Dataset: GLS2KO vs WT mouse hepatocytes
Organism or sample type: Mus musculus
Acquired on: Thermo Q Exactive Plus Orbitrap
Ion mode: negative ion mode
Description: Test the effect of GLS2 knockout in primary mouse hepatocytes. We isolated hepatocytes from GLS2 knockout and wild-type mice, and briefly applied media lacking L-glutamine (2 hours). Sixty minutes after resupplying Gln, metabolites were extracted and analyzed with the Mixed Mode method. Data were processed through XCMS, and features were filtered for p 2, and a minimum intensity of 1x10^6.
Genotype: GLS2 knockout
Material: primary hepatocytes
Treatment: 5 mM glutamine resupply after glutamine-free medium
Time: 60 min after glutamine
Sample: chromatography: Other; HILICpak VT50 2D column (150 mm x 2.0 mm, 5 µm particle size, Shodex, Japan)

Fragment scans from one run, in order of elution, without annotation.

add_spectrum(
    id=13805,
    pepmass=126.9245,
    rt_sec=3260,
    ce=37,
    peaks=[(126.905,999)]
)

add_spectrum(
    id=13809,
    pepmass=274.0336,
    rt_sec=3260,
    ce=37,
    peaks=[(56.449,55),(72.696,61),(91.341,65),(98.949,999),(115.921,93),(119.508,66),(119.564,56),(194.752,65),(236.309,67),(237.931,79),(238.386,68)]
)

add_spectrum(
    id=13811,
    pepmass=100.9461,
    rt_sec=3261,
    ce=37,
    peaks=[(84.951,38),(100.946,999)]
)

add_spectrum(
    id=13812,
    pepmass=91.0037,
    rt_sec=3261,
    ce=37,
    peaks=[(64.331,992),(68.008,999)]
)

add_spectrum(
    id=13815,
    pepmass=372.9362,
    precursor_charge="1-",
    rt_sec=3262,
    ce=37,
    peaks=[(126.905,999)]
)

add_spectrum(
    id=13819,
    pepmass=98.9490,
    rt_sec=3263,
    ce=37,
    peaks=[(82.954,43),(98.949,999)]
)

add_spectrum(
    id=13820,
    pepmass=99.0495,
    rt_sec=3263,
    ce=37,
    peaks=[(82.954,999)]
)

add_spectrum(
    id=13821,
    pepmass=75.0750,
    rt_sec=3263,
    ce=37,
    peaks=[(72.993,999),(75.074,78)]
)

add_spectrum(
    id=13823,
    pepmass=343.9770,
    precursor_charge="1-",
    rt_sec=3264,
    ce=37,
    peaks=[(71.027,186),(98.949,999),(126.905,51)]
)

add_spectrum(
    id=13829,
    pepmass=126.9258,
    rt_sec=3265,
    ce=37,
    peaks=[(126.905,999)]
)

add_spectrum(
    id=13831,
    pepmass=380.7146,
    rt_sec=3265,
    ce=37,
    peaks=[(126.905,999),(380.715,107)]
)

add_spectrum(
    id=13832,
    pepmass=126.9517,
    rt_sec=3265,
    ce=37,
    peaks=[(126.905,999),(127.050,7)]
)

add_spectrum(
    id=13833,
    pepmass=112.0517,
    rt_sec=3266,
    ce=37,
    peaks=[(57.996,79),(66.727,64),(77.162,71),(77.624,65),(97.356,75),(106.287,87),(112.052,999)]
)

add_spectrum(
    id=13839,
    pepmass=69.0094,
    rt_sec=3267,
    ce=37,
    peaks=[(56.268,41),(56.900,36),(58.147,37),(69.010,999)]
)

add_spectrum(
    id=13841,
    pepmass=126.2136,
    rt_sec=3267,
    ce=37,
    peaks=[(55.030,242),(58.316,196),(59.182,194),(60.487,201),(126.217,999)]
)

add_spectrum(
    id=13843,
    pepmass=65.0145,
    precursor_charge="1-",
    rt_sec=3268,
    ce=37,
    peaks=[(64.007,56),(65.014,999)]
)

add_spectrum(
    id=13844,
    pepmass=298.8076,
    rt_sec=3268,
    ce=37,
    peaks=[(65.787,130),(69.119,134),(71.014,255),(71.018,539),(94.704,142),(97.616,113),(107.803,117),(126.232,123),(126.905,999),(277.415,156)]
)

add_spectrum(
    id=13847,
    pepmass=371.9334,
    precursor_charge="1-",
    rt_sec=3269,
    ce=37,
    peaks=[(126.905,999)]
)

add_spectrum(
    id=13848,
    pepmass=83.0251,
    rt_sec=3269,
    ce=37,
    peaks=[(72.370,26),(72.373,39),(83.025,999)]
)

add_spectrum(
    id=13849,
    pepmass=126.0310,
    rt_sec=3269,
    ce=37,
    peaks=[(55.030,262),(74.653,220),(75.509,231),(81.475,216),(89.386,309),(103.728,225),(104.595,235),(126.031,999)]
)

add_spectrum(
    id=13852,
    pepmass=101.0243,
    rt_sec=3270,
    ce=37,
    peaks=[(84.951,999)]
)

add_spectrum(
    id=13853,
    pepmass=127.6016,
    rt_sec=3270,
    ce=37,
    peaks=[(63.173,984),(78.552,925),(93.066,999)]
)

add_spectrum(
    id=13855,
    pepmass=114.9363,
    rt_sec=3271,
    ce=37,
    peaks=[(63.751,21),(65.039,19),(72.354,46),(79.797,21),(107.971,24),(114.936,999)]
)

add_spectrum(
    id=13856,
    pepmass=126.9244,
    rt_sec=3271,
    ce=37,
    peaks=[(126.905,999)]
)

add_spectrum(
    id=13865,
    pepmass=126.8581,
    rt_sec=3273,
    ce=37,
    peaks=[(126.905,999),(127.049,8)]
)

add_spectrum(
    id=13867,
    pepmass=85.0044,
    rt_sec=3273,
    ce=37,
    peaks=[(57.993,71),(85.004,999)]
)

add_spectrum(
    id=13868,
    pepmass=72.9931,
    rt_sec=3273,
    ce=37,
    peaks=[(56.612,113),(72.993,999)]
)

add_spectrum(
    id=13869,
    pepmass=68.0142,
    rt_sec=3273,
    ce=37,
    peaks=[(50.003,921),(68.014,999)]
)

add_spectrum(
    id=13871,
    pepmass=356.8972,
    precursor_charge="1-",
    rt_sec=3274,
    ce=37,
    peaks=[(126.905,999)]
)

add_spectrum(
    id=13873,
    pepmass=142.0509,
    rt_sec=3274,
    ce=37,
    peaks=[(51.957,999),(52.886,832),(53.231,867),(73.853,844),(92.854,966),(93.708,962),(124.633,915),(131.821,941),(134.783,988)]
)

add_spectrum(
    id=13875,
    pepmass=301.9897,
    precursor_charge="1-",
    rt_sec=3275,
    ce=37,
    peaks=[(126.905,999)]
)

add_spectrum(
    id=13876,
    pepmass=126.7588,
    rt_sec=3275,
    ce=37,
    peaks=[(126.905,999)]
)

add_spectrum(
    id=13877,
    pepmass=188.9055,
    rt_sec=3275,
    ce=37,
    peaks=[(58.668,372),(102.212,391),(102.401,383),(126.905,999)]
)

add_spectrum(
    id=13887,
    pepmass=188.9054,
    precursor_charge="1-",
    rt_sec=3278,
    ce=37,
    peaks=[(62.593,74),(64.924,66),(72.690,103),(77.785,73),(105.555,66),(110.608,69),(174.890,999)]
)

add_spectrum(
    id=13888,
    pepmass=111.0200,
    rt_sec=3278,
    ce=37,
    peaks=[(62.173,607),(64.019,619),(64.704,596),(72.353,999),(90.796,564),(111.020,975)]
)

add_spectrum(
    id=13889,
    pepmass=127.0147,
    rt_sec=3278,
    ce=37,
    peaks=[(126.905,999)]
)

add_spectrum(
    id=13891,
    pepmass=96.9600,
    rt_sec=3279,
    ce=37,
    peaks=[(71.208,167),(72.221,25),(78.959,27),(79.957,33),(92.493,26),(96.960,999)]
)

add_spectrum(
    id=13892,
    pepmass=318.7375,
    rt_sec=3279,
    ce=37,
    peaks=[(126.905,266),(136.181,53),(161.933,56),(318.738,999)]
)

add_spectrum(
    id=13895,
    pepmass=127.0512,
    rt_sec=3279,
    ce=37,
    peaks=[(126.905,999)]
)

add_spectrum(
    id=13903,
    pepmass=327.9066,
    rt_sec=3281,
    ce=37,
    peaks=[(126.905,999)]
)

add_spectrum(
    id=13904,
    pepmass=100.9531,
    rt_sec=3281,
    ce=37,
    peaks=[(84.951,999)]
)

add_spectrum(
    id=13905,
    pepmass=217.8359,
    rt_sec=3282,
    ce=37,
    peaks=[(100.961,36),(126.905,540),(140.226,37),(217.836,999)]
)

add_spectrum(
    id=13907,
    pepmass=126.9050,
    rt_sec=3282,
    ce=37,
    peaks=[(126.905,999)]
)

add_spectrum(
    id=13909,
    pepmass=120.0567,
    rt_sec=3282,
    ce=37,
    peaks=[(86.707,65),(118.171,55),(120.057,999)]
)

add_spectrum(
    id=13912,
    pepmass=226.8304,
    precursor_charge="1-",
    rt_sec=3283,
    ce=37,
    peaks=[(99.926,698),(226.831,999)]
)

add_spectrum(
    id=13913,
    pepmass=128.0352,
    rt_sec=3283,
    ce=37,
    peaks=[(58.075,98),(64.789,90),(85.972,84),(128.036,999)]
)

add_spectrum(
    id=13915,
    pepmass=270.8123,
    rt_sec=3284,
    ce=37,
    peaks=[(126.905,999)]
)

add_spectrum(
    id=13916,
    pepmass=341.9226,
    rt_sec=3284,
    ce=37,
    peaks=[(126.905,999)]
)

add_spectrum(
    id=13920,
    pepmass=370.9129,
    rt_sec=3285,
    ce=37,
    peaks=[(72.299,55),(126.905,999)]
)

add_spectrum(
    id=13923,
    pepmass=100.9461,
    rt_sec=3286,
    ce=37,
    peaks=[(84.951,37),(100.946,999)]
)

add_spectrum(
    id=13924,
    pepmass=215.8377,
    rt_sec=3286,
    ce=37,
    peaks=[(71.044,98),(126.905,467),(215.838,999)]
)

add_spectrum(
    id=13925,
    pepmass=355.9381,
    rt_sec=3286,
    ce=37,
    peaks=[(50.120,50),(55.170,49),(77.948,43),(106.565,46),(112.532,42),(113.568,43),(120.366,43),(126.905,999),(282.293,49)]
)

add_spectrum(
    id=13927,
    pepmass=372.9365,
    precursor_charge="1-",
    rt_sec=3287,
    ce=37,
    peaks=[(126.905,999)]
)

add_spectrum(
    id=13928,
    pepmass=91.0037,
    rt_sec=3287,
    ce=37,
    peaks=[(50.003,999)]
)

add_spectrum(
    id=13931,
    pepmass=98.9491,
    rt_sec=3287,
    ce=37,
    peaks=[(82.954,38),(98.949,999)]
)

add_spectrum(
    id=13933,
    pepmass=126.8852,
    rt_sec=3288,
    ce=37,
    peaks=[(126.905,999)]
)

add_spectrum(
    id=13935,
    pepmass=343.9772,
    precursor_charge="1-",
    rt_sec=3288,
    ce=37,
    peaks=[(98.949,999)]
)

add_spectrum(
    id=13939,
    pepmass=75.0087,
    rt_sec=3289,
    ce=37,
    peaks=[(72.993,71),(75.009,999)]
)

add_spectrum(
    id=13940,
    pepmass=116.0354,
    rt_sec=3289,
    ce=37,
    peaks=[(71.023,731),(89.015,999),(99.997,143)]
)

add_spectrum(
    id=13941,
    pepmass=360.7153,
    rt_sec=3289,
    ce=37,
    peaks=[(126.905,619),(149.118,52),(330.784,51),(360.715,999)]
)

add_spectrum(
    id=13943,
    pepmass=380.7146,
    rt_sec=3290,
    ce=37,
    peaks=[(126.905,999),(380.715,132)]
)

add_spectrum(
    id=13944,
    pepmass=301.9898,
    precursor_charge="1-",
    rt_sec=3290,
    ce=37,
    peaks=[(56.297,46),(68.947,40),(71.813,84),(126.905,999)]
)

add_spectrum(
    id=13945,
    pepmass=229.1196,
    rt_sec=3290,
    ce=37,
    peaks=[(85.029,783),(101.924,800),(126.906,505),(138.043,472),(229.119,999)]
)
